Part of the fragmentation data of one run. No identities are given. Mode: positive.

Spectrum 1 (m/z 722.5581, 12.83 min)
> 722.5536 100
> 184.0741 65
> 666.4864 52
> 542.4938 51
> 720.5519 18
> 543.4946 16
> 146.9821 15
> 667.4890 12
> 185.0770 5
> 86.0977 4
> 361.2788 3
> 264.2709 3
> 502.5084 3
> 719.5772 2

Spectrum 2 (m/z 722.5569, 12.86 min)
> 722.5551 100
> 184.0744 45
> 666.4843 32
> 542.4941 26
> 720.5677 14
> 667.4902 10
> 146.9817 9
> 543.4949 9
> 86.0956 3
> 125.0008 3
> 185.0763 2
> 719.5631 2
> 668.4875 2
> 361.2724 2

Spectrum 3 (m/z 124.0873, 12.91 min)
> 124.0865 100
> 122.0252 2

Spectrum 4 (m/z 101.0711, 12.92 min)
> 101.0713 100
> 100.0745 21
> 101.0140 7

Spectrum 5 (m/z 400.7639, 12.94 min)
> 184.0722 100
> 389.2559 73
> 371.2534 42
> 390.2637 30
> 380.2486 28
> 372.7494 23
> 85.0289 22
> 185.0815 22
> 381.2549 20
> 391.2536 19
> 372.2548 18
> 86.0947 15
> 168.0210 15
> 223.1044 14

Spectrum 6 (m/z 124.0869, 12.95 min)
> 124.0874 100
> 124.0401 27
> 123.0936 18
> 123.0538 12
> 123.9621 5

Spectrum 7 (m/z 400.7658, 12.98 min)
> 184.0728 100
> 389.2562 32
> 371.2494 24
> 390.2549 20
> 372.7391 16
> 232.0302 16
> 294.1597 15
> 381.2607 13
> 293.1597 12
> 322.1756 10
> 238.0548 10
> 279.2360 9
> 398.3297 9
> 399.2502 8

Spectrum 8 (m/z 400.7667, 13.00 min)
> 184.0732 100
> 389.2588 76
> 390.2567 55
> 380.2515 24
> 293.1537 21
> 85.0300 20
> 371.2539 18
> 398.3269 16
> 300.1632 14
> 185.0793 13
> 399.2543 13
> 389.7490 10
> 398.2806 10
> 154.0164 10

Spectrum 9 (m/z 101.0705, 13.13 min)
> 101.0719 100
> 91.5029 5

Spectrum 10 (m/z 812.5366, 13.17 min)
> 184.0733 100
> 808.5825 32
> 809.5852 26
> 810.5999 17
> 812.5355 12
> 146.9823 12
> 185.0766 11
> 625.5176 9
> 749.5117 9
> 627.5344 8
> 341.3024 6
> 750.5168 5
> 626.5181 5
> 86.0975 5

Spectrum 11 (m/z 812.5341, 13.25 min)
> 184.0734 100
> 810.5933 16
> 809.5872 15
> 812.5396 13
> 808.5817 13
> 627.5316 11
> 185.0791 9
> 628.5422 7
> 671.5007 7
> 264.2692 5
> 146.9805 5
> 164.0094 4
> 341.3052 4
> 124.9995 4

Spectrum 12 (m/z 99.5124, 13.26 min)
> 97.0104 100
> 88.0041 58
> 89.0017 40
> 78.9965 37
> 98.0083 25
> 96.0090 24
> 80.8983 19
> 74.9395 18

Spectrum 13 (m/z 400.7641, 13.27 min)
> 184.0730 100
> 389.2559 64
> 380.2501 54
> 380.7555 35
> 389.7581 34
> 390.2570 33
> 371.2472 29
> 371.7487 24
> 378.7549 22
> 372.2444 21
> 372.7457 18
> 258.0056 12
> 293.1487 12
> 387.7644 11

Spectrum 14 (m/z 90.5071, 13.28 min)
> 88.0047 100
> 89.0034 27
> 78.9993 24
> 79.9963 17
> 87.0056 15
> 83.9972 8

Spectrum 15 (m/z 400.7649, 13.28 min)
> 389.2564 100
> 184.0737 98
> 371.2484 53
> 389.7575 47
> 380.2536 46
> 390.2505 38
> 378.7554 20
> 380.7520 18
> 372.2408 18
> 381.2486 17
> 379.7638 16
> 371.7497 14
> 388.7640 14
> 387.7589 14

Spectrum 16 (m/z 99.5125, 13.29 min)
> 88.0039 100
> 97.0092 74
> 98.0074 46
> 89.0036 29
> 78.9996 22
> 92.9482 9
> 79.9971 7
> 97.0902 6
> 84.9463 6
> 91.9651 5
> 97.0631 4
> 74.9370 4

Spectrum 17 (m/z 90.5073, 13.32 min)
> 88.0039 100
> 78.9979 27
> 87.0055 22
> 89.0041 13
> 83.9957 11
> 77.9987 6
> 79.0189 4

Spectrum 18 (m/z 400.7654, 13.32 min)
> 184.0732 100
> 389.2554 85
> 371.2469 53
> 390.2561 49
> 380.2531 47
> 389.7600 20
> 371.7508 15
> 379.2516 14
> 381.2485 14
> 372.2438 13
> 390.7562 12
> 379.7557 11
> 124.9997 11
> 380.7506 10

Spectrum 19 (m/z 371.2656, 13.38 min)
> 371.2664 100
> 162.9478 21
> 362.2628 21
> 180.9587 17
> 264.2707 16
> 362.7573 12
> 198.9736 10
> 338.1708 6
> 234.9472 5
> 241.0344 5
> 292.8902 5
> 306.9592 4
> 124.0846 4
> 119.9301 4

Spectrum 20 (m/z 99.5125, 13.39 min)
> 87.0044 100
> 88.0044 86
> 97.0080 69
> 98.0061 56
> 77.9981 32
> 79.0006 28
> 82.0615 23
> 81.9622 16
> 92.9473 16
> 93.0050 15
> 80.0068 15
> 92.9311 14
> 96.0096 13

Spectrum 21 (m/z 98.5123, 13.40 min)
> 87.0045 100
> 96.0078 62
> 77.9988 45
> 97.0056 37
> 88.0049 22
> 79.0029 18
> 89.0024 16
> 81.9618 15
> 86.0070 15
> 87.9696 10

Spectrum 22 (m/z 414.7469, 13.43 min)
> 371.2676 100
> 371.7664 79
> 414.7447 31
> 136.9315 20
> 362.2607 20
> 367.1967 19
> 380.2711 16
> 372.2675 14
> 337.2090 12
> 162.9453 11
> 319.1901 10
> 391.7506 10
> 184.0743 9
> 198.9676 9

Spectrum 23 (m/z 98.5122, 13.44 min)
> 88.0052 100
> 87.0041 80
> 96.0068 53
> 86.0068 41
> 82.9958 30
> 89.9247 20
> 87.1036 17
> 80.0164 16
> 78.0015 13
> 95.0353 13
> 87.0388 8

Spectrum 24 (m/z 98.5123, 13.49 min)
> 87.0046 100
> 96.0090 53
> 86.0066 32
> 90.9468 31
> 77.9977 29
> 97.0070 29
> 95.0104 11
> 82.9962 10
> 78.9991 9
> 89.9961 8
> 88.9998 8
> 88.0045 7

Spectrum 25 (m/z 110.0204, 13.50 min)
> 87.0042 100
> 96.0093 31
> 99.0138 27
> 77.9993 23
> 82.9973 13
> 90.0078 11
> 86.0065 10
> 88.0049 10
> 99.9464 6
> 97.0089 6
> 98.0144 5
> 110.0212 4
> 78.9999 4
> 100.0147 3

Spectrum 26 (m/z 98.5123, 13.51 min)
> 87.0048 100
> 77.9982 82
> 96.0094 81
> 82.9965 27
> 86.0076 22
> 89.0035 16
> 90.9486 13
> 76.9982 11
> 76.0209 9
> 95.9850 8
> 83.9736 7

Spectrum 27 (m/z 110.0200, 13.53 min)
> 87.0042 100
> 99.0134 29
> 77.9995 28
> 96.0098 14
> 86.0063 7
> 99.9494 6
> 88.0044 4
> 82.9964 4
> 98.0133 4
> 95.0116 4
> 100.0125 3

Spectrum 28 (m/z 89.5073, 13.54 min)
> 87.0042 100
> 77.9990 23
> 86.0069 9
> 82.9971 7
> 77.0011 3

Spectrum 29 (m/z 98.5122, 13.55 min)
> 87.0036 100
> 96.0095 42
> 77.9987 31
> 88.0054 8
> 90.9921 8
> 95.0153 7
> 82.9985 7
> 79.0008 6
> 83.9882 6
> 89.0012 5
> 80.0502 4
> 90.9477 3

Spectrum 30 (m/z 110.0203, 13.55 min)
> 87.0041 100
> 99.0133 48
> 77.9989 28
> 96.0100 26
> 82.9977 8
> 99.9477 8
> 86.0061 7
> 88.0050 5
> 98.0145 4
> 90.0068 3

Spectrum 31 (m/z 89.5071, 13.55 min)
> 87.0043 100
> 77.9993 25
> 86.0071 7

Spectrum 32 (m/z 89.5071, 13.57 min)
> 87.0042 100
> 77.9987 22
> 86.0055 13
> 82.9966 7
> 77.0018 4

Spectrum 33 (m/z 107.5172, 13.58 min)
> 86.0069 100
> 95.0124 25
> 81.9992 22
> 85.0131 22
> 93.0221 21
> 105.0396 20
> 98.0102 19
> 96.0092 18
> 84.9602 16
> 95.9951 16
> 99.0168 15
> 87.0062 14
> 98.8809 11

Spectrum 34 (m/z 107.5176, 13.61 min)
> 86.0069 100
> 77.0020 32
> 93.0195 22
> 96.0041 19
> 98.0152 18
> 87.0068 18
> 97.9639 17
> 84.0179 14
> 97.9530 13
> 88.9313 12
> 91.0033 9

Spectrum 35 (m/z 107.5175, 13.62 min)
> 86.0067 100
> 95.0121 42
> 81.9977 23
> 91.0232 23
> 103.0157 21
> 77.0019 19
> 84.0155 15
> 96.0124 14
> 76.9856 13
> 81.9370 13
> 97.9491 11
> 88.9353 10

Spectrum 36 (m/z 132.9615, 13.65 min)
> 86.0954 100
> 113.9646 39
> 123.9643 31
> 132.9650 21
> 87.1043 18
> 116.0658 16
> 101.0188 15
> 122.0374 15
> 127.9545 14
> 105.0386 13
> 115.9583 13
> 114.9635 12
> 92.9474 11
> 90.9049 10

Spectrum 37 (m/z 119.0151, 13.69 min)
> 108.0144 100
> 119.0142 28
> 99.0121 17
> 85.0040 12
> 111.9698 12
> 96.0107 10
> 97.0229 9
> 116.0231 9
> 117.1243 8
> 107.0244 8
> 114.9623 7
> 117.0127 7
> 114.0266 7
> 113.9650 5

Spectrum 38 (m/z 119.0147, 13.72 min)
> 108.0143 100
> 107.0184 44
> 119.0184 34
> 113.9636 28
> 96.9966 23
> 76.9295 18
> 99.0058 15
> 95.0145 15
> 98.0375 14
> 100.0099 14
> 79.0206 13
> 114.9562 12
> 97.0211 10
> 89.9639 9

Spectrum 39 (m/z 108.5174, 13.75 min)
> 87.0043 100
> 77.9992 38
> 96.0098 28
> 86.0077 28
> 99.9473 16
> 82.9976 9
> 99.0148 8
> 81.0371 5

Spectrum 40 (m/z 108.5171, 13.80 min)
> 87.0044 100
> 77.9997 26
> 96.0098 16
> 86.0060 12
> 82.9969 10
> 95.0122 9
> 90.9494 5
> 99.0130 3
> 99.9437 3

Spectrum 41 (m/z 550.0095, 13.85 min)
> 526.9981 100
> 527.4945 38
> 133.9699 22
> 129.1010 20
> 115.9608 20
> 539.0081 18
> 185.9536 12
> 538.5034 11
> 525.9973 11
> 120.0810 10
> 527.9923 8
> 116.9615 8
> 245.9390 7
> 229.9214 7

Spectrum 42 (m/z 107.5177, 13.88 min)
> 86.0074 100
> 95.0131 71
> 77.0029 26
> 104.0162 25
> 84.0176 19
> 96.0090 18
> 90.9460 15
> 97.9536 13
> 87.0064 12

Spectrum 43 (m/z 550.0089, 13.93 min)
> 526.9904 100
> 527.4989 25
> 115.9592 15
> 525.9970 12
> 133.9693 12
> 538.4919 11
> 113.9682 9
> 527.9921 9
> 529.0051 8
> 247.9339 7
> 229.9194 6
> 86.0602 6
> 488.8531 5
> 490.7765 5

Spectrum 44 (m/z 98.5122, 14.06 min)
> 87.0042 100
> 96.0096 47
> 77.9994 15
> 97.0085 14
> 82.9958 9
> 90.0101 7
> 90.9489 6
> 92.0024 4

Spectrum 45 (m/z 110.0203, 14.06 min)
> 87.0049 100
> 99.0135 36
> 96.0093 28
> 77.9987 20
> 82.9972 10
> 90.0075 8
> 86.0065 6
> 98.0161 5
> 108.0182 5
> 89.0124 3

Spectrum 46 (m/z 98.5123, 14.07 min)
> 87.0042 100
> 96.0093 36
> 77.9987 21
> 90.9471 9
> 86.0062 4
> 97.0096 3

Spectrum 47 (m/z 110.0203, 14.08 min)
> 87.0044 100
> 77.9995 30
> 99.0134 29
> 96.0095 23
> 98.0134 6
> 99.9474 6
> 82.9976 5
> 86.0075 3
> 90.0094 3
> 77.0031 3

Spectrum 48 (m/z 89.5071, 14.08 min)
> 87.0045 100
> 77.9994 33
> 86.0065 6
> 88.0051 5

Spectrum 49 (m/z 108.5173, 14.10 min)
> 87.0046 100
> 77.9989 51
> 96.0092 31
> 99.9482 10
> 90.9475 6
> 95.0117 6
> 77.0008 5
> 82.0019 3
> 106.0040 3
> 98.9737 3

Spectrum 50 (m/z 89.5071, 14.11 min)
> 87.0042 100
> 77.9992 14
> 86.0069 12
> 82.9953 5

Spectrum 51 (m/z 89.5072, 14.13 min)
> 87.0045 100
> 77.9997 22
> 82.9967 6
> 86.0067 4

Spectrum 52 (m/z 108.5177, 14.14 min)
> 87.0041 100
> 96.0092 27
> 77.9993 20
> 99.9473 13
> 98.0166 13
> 86.0088 11
> 83.0041 5
> 92.0023 3
> 103.1284 3

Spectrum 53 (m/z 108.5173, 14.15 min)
> 87.0045 100
> 77.9992 39
> 96.0073 21
> 86.0070 13
> 82.9972 9
> 82.0005 7
> 77.0025 5
> 95.0040 5
> 99.9465 5

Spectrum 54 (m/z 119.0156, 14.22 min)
> 117.0152 100
> 76.9341 97
> 89.0066 97
> 109.0160 86
> 111.9657 83

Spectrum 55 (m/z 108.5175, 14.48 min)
> 87.0040 100
> 77.9996 69
> 86.9864 58
> 99.9503 48

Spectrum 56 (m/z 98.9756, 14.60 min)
> 98.9751 100
> 97.0094 12
> 89.5071 10

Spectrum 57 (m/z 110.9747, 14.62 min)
> 87.0050 100
> 88.0038 63
> 106.0162 34
> 109.0208 27
> 89.0020 16
> 78.9993 15
> 96.0095 15
> 86.9071 15
> 78.0000 12
> 110.9736 11
> 101.0115 10
> 100.1301 9
> 99.0137 8

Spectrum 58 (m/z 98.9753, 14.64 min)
> 98.9761 100
> 87.0061 20
> 96.0083 20
> 80.9759 11
> 78.9988 8

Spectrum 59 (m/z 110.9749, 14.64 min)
> 87.0043 100
> 99.0134 91
> 96.0089 54
> 99.9489 32
> 98.0073 27
> 77.9983 26
> 97.9898 18

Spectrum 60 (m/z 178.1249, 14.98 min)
> 98.9758 100
> 132.9551 18
> 178.1273 17
> 175.9816 17
> 139.9633 16
> 117.9887 15
> 111.9669 14
> 100.0097 13
> 126.9648 12
> 91.0559 12
> 115.9790 11
> 128.9617 11
> 134.9414 11
> 160.9780 11

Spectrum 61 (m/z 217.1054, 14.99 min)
> 132.9590 100
> 155.9745 77
> 142.9533 62
> 191.9722 60
> 100.9454 30
> 173.9633 30
> 173.9849 28
> 150.9693 27
> 192.9993 25
> 90.9483 20
> 209.9825 18
> 174.9743 17
> 192.9797 13
> 98.9754 11

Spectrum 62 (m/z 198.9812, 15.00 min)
> 155.9747 100
> 173.9845 69
> 98.9754 43
> 111.9851 35
> 132.9588 27
> 116.9855 26
> 150.9714 24
> 142.9559 22
> 175.9847 16
> 156.9756 11
> 157.9735 8
> 90.9455 7
> 131.9959 6
> 126.9689 5

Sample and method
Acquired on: maXis
Preparation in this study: Tissue and fecal extracts in solvent, with extraction solvent blanks, pooled QC and dilution series; LC-MS on a maXis QTOF.
Study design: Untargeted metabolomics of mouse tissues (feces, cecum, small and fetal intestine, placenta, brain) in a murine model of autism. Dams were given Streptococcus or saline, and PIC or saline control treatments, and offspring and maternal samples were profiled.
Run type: pooled QC
Data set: CalTech murine model autism study
Keywords: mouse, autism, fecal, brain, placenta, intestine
